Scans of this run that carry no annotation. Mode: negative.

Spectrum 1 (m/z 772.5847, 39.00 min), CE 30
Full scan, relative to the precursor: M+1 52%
strong (>30%): 281.2483 311.2941
medium (5-30%): 69.0265 75.9266 140.0108 162.1054 282.2511 312.2988 484.8287 639.5160 772.5876

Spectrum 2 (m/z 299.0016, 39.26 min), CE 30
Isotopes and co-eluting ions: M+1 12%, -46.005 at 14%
strong (>30%): 181.0104 181.8966 183.9118 187.9407 209.0055 225.0002 252.9960 271.0062
medium (5-30%): 61.9866 72.9736 74.0317 83.9610 89.0231 99.9237 115.9192 136.9079 164.8484 165.0159 181.9108 182.9044 194.8222 197.0051 208.8394 210.9494 231.9329

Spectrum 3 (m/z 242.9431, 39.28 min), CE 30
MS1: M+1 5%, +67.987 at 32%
strong (>30%): 146.9595 174.9548
medium (5-30%): 78.9574 115.9191 118.9644 130.9822 152.9029 158.9772 189.0068
weak (<5%): 76.9355

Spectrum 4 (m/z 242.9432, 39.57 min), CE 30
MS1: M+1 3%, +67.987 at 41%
strong (>30%): 146.9597 174.9548
medium (5-30%): 115.9193 118.9644 130.9826 152.9031 158.9768 189.0070
weak (<5%): 78.9578 122.8924

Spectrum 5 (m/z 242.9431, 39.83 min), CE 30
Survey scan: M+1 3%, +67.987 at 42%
strong (>30%): 146.9595 174.9549
medium (5-30%): 115.9191 118.9651 130.9823 152.9032 158.9764 189.0068
weak (<5%): 78.9575 84.8992 173.0307 175.9584 196.9679

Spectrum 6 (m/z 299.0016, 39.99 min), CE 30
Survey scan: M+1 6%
strong (>30%): 181.8963 183.9122 187.9401 209.0062 225.0005 252.9955 271.0062
medium (5-30%): 61.9872 83.0824 99.9240 103.0774 115.9191 122.9056 136.9074 147.8884 166.1276 166.9088 176.2268 181.0109 194.8232 197.0061 201.9219 231.9304

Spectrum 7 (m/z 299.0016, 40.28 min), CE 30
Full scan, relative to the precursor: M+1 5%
strong (>30%): 183.9118 187.9405 209.0055 225.0003 252.9958 271.0062
medium (5-30%): 52.0126 52.9325 99.9239 115.9190 165.0156 166.9086 181.0100 181.8964 231.9301

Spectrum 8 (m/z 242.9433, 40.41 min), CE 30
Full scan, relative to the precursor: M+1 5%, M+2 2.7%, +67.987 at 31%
strong (>30%): 146.9597 174.9548
medium (5-30%): 115.9193 118.9646 130.9818 152.9030 158.9772 189.0069
weak (<5%): 61.9872 78.9579

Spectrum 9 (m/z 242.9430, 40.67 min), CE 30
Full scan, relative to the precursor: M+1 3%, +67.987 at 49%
strong (>30%): 146.9595 174.9547
medium (5-30%): 115.9190 118.9644 130.9819 152.9031 158.9769 189.0065
weak (<5%): 75.9206

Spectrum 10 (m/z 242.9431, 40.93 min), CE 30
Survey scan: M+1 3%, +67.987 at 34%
strong (>30%): 146.9596 174.9549
medium (5-30%): 115.9192 118.9647 130.9820 152.9031 158.9767 189.0068
weak (<5%): 89.0233 96.8656 131.9829 190.0091

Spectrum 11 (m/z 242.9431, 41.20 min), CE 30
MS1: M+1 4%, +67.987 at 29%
strong (>30%): 146.9595 174.9547
medium (5-30%): 78.9574 115.9190 130.9822 152.9032 158.9757 188.9894 189.0068
weak (<5%): 79.9050 85.8896 118.9648 220.7446

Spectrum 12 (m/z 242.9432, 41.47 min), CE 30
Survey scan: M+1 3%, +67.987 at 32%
strong (>30%): 146.9597 174.9547
medium (5-30%): 115.9191 118.9643 130.9816 152.9028 158.9769 189.0063
weak (<5%): 79.0212 185.0519

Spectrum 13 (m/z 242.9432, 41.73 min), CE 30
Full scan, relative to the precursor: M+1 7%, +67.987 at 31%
strong (>30%): 146.9596 174.9548
medium (5-30%): 78.9573 115.9192 118.9650 130.9819 152.9031 158.9771 189.0068
weak (<5%): 102.9871

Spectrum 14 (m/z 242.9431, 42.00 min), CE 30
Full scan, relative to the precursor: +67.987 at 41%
strong (>30%): 146.9596 174.9549
medium (5-30%): 78.9578 115.9190 130.9821 152.9021 158.9767 189.0068
weak (<5%): 56.9382 85.0752 152.9579 196.9713 214.9184

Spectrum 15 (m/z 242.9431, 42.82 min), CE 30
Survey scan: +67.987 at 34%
strong (>30%): 146.9597 174.9548
medium (5-30%): 115.9189 118.9646 130.9823 152.9032 158.9774 189.0073
weak (<5%): 53.8973 61.9868 65.9985 78.9572

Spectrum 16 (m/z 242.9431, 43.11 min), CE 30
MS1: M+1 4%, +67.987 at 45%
strong (>30%): 146.9597 174.9547
medium (5-30%): 115.9193 118.9644 130.9824 152.9025 189.0068
weak (<5%): 73.9109 161.1690

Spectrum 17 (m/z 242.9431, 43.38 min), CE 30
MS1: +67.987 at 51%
strong (>30%): 146.9597 174.9548
medium (5-30%): 115.9187 130.9815 152.9030 158.9769 189.0069
weak (<5%): 125.8976 225.1487

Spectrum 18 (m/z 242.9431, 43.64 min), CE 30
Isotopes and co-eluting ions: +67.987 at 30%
strong (>30%): 146.9596 174.9548
medium (5-30%): 115.9190 118.9651 122.8926 130.9825 143.9085 152.9028 158.9772 189.0068
weak (<5%): 58.9953 80.0792 90.9133 196.8928

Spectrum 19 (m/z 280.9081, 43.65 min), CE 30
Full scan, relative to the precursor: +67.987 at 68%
strong (>30%): 112.9843
medium (5-30%): 58.0729 61.9580 61.9868 66.0381 67.0289 152.8927 152.9034 188.1482

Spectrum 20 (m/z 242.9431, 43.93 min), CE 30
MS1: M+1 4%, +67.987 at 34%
strong (>30%): 146.9597 174.9546
medium (5-30%): 115.9193 122.8927 130.9823 152.9031 158.9763 189.0065 225.1458

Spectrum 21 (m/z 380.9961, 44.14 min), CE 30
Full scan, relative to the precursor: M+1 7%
strong (>30%): 61.9868 73.0223 96.9666 128.9584 130.9903 230.9851 309.3324

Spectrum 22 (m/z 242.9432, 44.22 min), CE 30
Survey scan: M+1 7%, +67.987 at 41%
strong (>30%): 146.9596 174.9547
medium (5-30%): 115.9193 122.8935 130.9820 152.9028 158.9769 189.0068
weak (<5%): 78.9034

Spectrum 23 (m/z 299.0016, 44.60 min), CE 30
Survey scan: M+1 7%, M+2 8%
strong (>30%): 181.0107 183.9118 187.9404 209.0053 225.0005 252.9955 271.0067
medium (5-30%): 61.9867 63.0694 99.9241 115.9190 158.8398 181.8964 194.8237 197.0044 231.9318 271.9643

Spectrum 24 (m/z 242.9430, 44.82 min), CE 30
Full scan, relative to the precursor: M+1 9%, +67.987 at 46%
strong (>30%): 146.9599 174.9549
medium (5-30%): 61.9867 115.9193 118.9647 130.9815 152.9029 152.9579 157.9892 158.9762 189.0071

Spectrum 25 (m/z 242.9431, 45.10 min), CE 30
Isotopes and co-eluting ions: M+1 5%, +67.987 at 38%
strong (>30%): 146.9596 174.9547
medium (5-30%): 103.9194 115.9188 130.9818 152.9033 152.9574 152.9876 158.9767 173.0298 189.0069 190.1169 238.9745
weak (<5%): 78.9580 143.9083

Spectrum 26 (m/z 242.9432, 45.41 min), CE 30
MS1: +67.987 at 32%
strong (>30%): 146.9598 174.9548
medium (5-30%): 115.9192 130.9819 143.9084 152.9034 158.9761 189.0069
weak (<5%): 51.9704 103.9194

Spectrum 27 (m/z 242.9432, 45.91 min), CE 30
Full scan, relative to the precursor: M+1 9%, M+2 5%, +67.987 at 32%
strong (>30%): 146.9597 174.9549
medium (5-30%): 115.9189 118.9651 130.9825 132.1425 152.9031 158.9761 175.9573 176.9660 189.0068 207.1207

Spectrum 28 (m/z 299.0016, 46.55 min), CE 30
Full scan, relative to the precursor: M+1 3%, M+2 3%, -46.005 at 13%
strong (>30%): 181.8961 183.9116 209.0060 225.0004 252.9961 271.0059
medium (5-30%): 61.9870 88.8933 95.0208 99.9235 103.9187 115.9187 136.9078 165.0152 166.9090 181.0110 181.9161 187.9405 231.9307

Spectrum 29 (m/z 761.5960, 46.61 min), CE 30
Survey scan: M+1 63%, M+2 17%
strong (>30%): 53.9353 186.0908 194.1519 645.6210

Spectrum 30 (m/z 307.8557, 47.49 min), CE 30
strong (>30%): 436.2566 439.9780 510.2620 722.1826 1018.1855 1309.9220 1569.8535 2879.0811

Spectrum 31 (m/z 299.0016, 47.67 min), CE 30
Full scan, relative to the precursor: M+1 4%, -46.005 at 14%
strong (>30%): 181.8965 183.9122 187.9404 209.0060 225.0001 252.9956 271.0063
medium (5-30%): 99.9243 103.9179 115.9190 118.9784 131.9661 181.0109 197.0051 197.1735 231.9321 253.9010 253.9975 273.2569

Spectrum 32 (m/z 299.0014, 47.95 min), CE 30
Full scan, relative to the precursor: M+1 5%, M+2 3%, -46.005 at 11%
strong (>30%): 183.9120 209.0059 225.0002 252.9959 271.0060
medium (5-30%): 99.0294 99.9240 115.9188 136.9084 165.0153 181.0098 181.8963 187.9405 197.0058 231.9317 239.9018 253.9990

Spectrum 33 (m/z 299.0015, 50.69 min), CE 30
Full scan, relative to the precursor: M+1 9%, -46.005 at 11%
strong (>30%): 181.0118 183.9113 209.0059 225.0005 252.9955 271.0063
medium (5-30%): 61.9867 99.9240 103.9185 115.9193 143.9507 181.8958 187.9408 197.0056 210.9491 231.9297 252.7698 296.2438

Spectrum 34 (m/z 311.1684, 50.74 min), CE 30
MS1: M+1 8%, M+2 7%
strong (>30%): 311.1679
medium (5-30%): 103.9184 146.9597 179.1713 183.0109 302.3180

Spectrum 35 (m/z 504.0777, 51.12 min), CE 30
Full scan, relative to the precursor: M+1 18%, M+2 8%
strong (>30%): 146.9371 190.9274 345.9832 430.0732 448.0870
medium (5-30%): 102.9473 261.8899 303.9371 320.9140 367.4175 388.0312 447.4841

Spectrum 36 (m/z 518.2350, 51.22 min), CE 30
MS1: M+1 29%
strong (>30%): 385.2583 415.2332 429.2454 473.2361 518.2355
medium (5-30%): 91.0681 103.9189 386.2659 429.2988 465.1212

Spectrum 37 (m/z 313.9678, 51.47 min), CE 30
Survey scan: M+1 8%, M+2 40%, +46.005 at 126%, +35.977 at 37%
strong (>30%): 50.9914 61.9868 230.1683 267.0474

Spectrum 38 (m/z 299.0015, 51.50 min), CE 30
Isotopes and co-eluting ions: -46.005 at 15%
strong (>30%): 183.9123 209.0058 225.0004 252.9954 271.0063
medium (5-30%): 61.9869 99.9242 103.9182 136.9078 144.9215 165.0152 166.9088 181.0101 181.8964 187.9402 231.9318

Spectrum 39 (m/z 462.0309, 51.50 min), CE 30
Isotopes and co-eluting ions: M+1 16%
strong (>30%): 136.9088 261.8895 303.9372 345.9834 356.9217 388.0298 389.0324 406.0404
medium (5-30%): 69.0429 129.0380

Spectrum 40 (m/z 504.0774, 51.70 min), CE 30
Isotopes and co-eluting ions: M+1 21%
strong (>30%): 146.9378 190.9266 261.8904 345.9837 388.0303 430.0768 448.0887
medium (5-30%): 102.9472 134.0074 146.9481 297.8448 303.9368 326.9661 353.0166 476.0851

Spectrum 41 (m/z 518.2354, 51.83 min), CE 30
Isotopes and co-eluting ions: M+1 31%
strong (>30%): 385.2583 415.2307 416.2362 429.2491 473.2337
medium (5-30%): 110.1330 190.2354 512.8771

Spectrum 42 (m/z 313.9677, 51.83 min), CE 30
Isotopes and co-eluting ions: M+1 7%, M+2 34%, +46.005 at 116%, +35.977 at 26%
strong (>30%): 52.9108 64.0594 67.0176 78.9307 126.1265 164.9832 165.0813 187.0781 244.9336 257.0722 267.0467 298.2260

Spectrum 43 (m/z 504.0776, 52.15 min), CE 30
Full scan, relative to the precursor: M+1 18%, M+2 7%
strong (>30%): 146.9370 190.9272 345.9838 430.0771 448.0857
medium (5-30%): 57.0169 90.0662 102.9470 167.1350 212.9800 214.1773 261.8907 303.9387 388.0322 389.0328 431.0791 475.8500

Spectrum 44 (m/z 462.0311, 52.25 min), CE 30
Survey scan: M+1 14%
strong (>30%): 243.8799 261.8904 303.9360 345.9838 388.0333 406.0402
medium (5-30%): 119.9456 146.9378 388.0735

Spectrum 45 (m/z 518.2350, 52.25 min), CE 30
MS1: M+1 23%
strong (>30%): 385.2573 415.2323 429.2462 473.2359 518.2307
medium (5-30%): 60.9797 79.1077 158.8092 200.1880 512.2809

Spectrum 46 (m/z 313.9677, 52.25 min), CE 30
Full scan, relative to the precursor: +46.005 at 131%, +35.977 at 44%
strong (>30%): 61.9869 223.0584 226.9211 244.9345 267.0513

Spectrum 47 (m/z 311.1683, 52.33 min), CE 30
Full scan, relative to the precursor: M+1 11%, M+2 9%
strong (>30%): 311.1678
medium (5-30%): 114.8555 158.9748 164.2129 174.9554 178.9745 183.0098 286.8546
weak (<5%): 61.9836

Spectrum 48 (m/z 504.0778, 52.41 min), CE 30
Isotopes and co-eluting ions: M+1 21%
strong (>30%): 146.9372 345.9832 430.0772 448.0866
medium (5-30%): 62.9327 102.9469 118.8375 168.7930 190.9268 232.1838 261.8893 359.2857 388.0287 411.0558 412.0632 431.0775 476.0785 490.1341

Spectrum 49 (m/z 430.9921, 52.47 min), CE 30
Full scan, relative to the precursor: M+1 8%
strong (>30%): 51.0291 62.0794 102.1009 130.9910 139.0057 164.1172 230.9851 267.9114

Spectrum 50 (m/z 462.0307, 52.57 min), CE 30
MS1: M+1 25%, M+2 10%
strong (>30%): 261.8909 303.9357 345.9852 388.0328 389.0321 406.0409
medium (5-30%): 70.0715 93.0378 121.8618 136.9078 146.9375 170.8681 190.8345 299.9964 390.8952

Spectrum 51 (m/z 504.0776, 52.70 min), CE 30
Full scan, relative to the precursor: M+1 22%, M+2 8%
strong (>30%): 146.9369 190.9266 261.8908 345.9828 388.0288 430.0747 448.0856
medium (5-30%): 102.9470 104.1136 193.2314 288.1691 303.9368 324.1768 355.0306 369.0108 412.0598 431.0753

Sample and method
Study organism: Reticulitermes speratus
Mass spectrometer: Q Exactive
Sample: isolate: WMC_MT548; organism: Reticulitermes speratus; tissue: Worker midgut content
